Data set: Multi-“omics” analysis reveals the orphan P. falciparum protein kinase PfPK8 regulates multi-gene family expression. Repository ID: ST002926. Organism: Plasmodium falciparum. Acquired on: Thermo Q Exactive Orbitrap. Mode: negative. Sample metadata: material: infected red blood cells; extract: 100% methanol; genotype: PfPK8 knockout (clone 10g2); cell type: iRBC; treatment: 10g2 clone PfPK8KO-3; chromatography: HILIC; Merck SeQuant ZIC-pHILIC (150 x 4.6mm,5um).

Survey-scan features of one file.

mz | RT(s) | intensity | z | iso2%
109.004 | 130 | 1.3e6 | - | -
109.004 | 143 | 1.2e6 | - | -
109.004 | 159 | 1.3e6 | - | -
109.004 | 176 | 1.3e6 | - | -
109.004 | 210 | 1.4e6 | - | -
821.533 | 216 | 1.1e6 | 1 | -
798.536 | 217 | 1.4e6 | - | -
771.518 | 219 | 1.5e7 | 1 | -
769.503 | 219 | 8.9e6 | 1 | -
795.518 | 219 | 5.0e6 | 1 | -
767.487 | 219 | 2.9e6 | 1 | -
793.502 | 219 | 1.4e6 | 1 | -
85.727 | 219 | 7.0e5 | - | -
745.503 | 220 | 1.5e7 | 1 | -
743.487 | 220 | 6.5e6 | 1 | -
797.532 | 220 | 2.8e6 | - | -
823.548 | 220 | 1.2e6 | 1 | 34
460.297 | 220 | 9.8e5 | 2 | -
799.546 | 220 | 9.1e5 | - | -
747.518 | 221 | 3.0e7 | 1 | 12
773.533 | 221 | 2.2e7 | 1 | -
719.487 | 221 | 2.1e6 | 1 | 24
759.516 | 221 | 1.9e6 | - | -
85.950 | 222 | 1.0e6 | - | -
757.501 | 222 | 8.2e5 | - | -
777.557 | 222 | 7.1e5 | - | -
733.503 | 223 | 1.5e6 | 1 | -
321.211 | 224 | 1.8e6 | 1 | -
806.498 | 224 | 7.4e5 | - | -
465.304 | 224 | 6.6e5 | 1 | -
418.271 | 225 | 5.3e5 | - | -
339.200 | 226 | 5.0e6 | 1 | 2
808.514 | 226 | 4.7e6 | 1 | -
404.761 | 226 | 3.2e6 | 2 | -
391.753 | 226 | 1.8e6 | 2 | -
911.565 | 226 | 9.6e5 | - | -
832.511 | 226 | 7.2e5 | - | -
756.483 | 226 | 7.1e5 | - | -
810.529 | 226 | 1.1e7 | 1 | 26
786.529 | 226 | 1.1e7 | 1 | -
325.184 | 226 | 1.0e7 | 1 | 4
311.169 | 226 | 9.7e6 | 1 | 4
784.514 | 226 | 6.9e6 | 1 | -
836.542 | 226 | 5.3e6 | 1 | 20
834.529 | 226 | 4.8e6 | - | -
835.534 | 226 | 4.5e6 | - | -
760.514 | 226 | 4.4e6 | 1 | -
861.550 | 226 | 3.3e6 | 1 | -
776.552 | 226 | 3.0e6 | - | -
782.499 | 226 | 2.4e6 | 1 | -
265.148 | 226 | 2.2e6 | - | -
758.498 | 226 | 1.7e6 | - | -
885.549 | 226 | 1.6e6 | - | -
883.535 | 226 | 1.4e6 | 1 | -
416.761 | 226 | 1.3e6 | - | -
403.753 | 226 | 1.2e6 | 2 | -
1011.762 | 226 | 6.3e5 | 1 | -
807.503 | 226 | 6.2e5 | - | -
90.061 | 226 | 5.8e5 | - | -
859.534 | 227 | 2.3e6 | 1 | -
379.753 | 227 | 1.1e6 | 2 | -
417.768 | 227 | 1.1e6 | 1 | -
857.519 | 227 | 9.9e5 | 1 | -
673.482 | 227 | 8.5e5 | - | -
831.504 | 227 | 6.3e5 | - | -
392.761 | 228 | 2.6e6 | - | -
297.153 | 228 | 2.5e6 | 1 | -
393.769 | 228 | 2.2e6 | - | -
833.518 | 228 | 1.4e6 | - | -
886.553 | 229 | 8.2e5 | 1 | 29
405.767 | 229 | 7.1e5 | 2 | -
788.544 | 230 | 7.4e6 | 1 | -
863.565 | 231 | 3.5e6 | - | -
393.263 | 231 | 1.3e6 | - | -
394.270 | 231 | 1.1e6 | 2 | -
417.263 | 231 | 6.0e5 | - | -
248.080 | 232 | 5.8e5 | 2 | -
283.297 | 233 | 1.1e6 | - | -
281.281 | 233 | 5.4e5 | - | -
165.041 | 234 | 3.9e6 | - | -
511.304 | 234 | 3.5e6 | 1 | -
311.296 | 234 | 2.1e6 | 1 | -
864.569 | 234 | 1.9e6 | 1 | -
299.045 | 234 | 1.6e6 | - | -
329.249 | 234 | 1.3e6 | 1 | -
305.249 | 234 | 1.1e6 | 1 | -
297.280 | 234 | 5.8e5 | - | -
91.022 | 234 | 5.2e5 | - | -
283.264 | 235 | 8.5e7 | 1 | 2
281.249 | 235 | 4.7e7 | 1 | -
445.085 | 235 | 1.4e6 | 1 | 23
509.289 | 235 | 1.3e6 | 1 | -
163.062 | 235 | 1.1e6 | - | -
329.270 | 235 | 1.0e6 | 1 | -
225.025 | 235 | 9.5e5 | - | -
762.510 | 235 | 5.8e5 | - | -
431.033 | 235 | 5.3e5 | - | -
279.233 | 236 | 6.6e6 | 1 | -
269.249 | 236 | 4.8e6 | 1 | -
223.028 | 237 | 7.6e6 | - | -
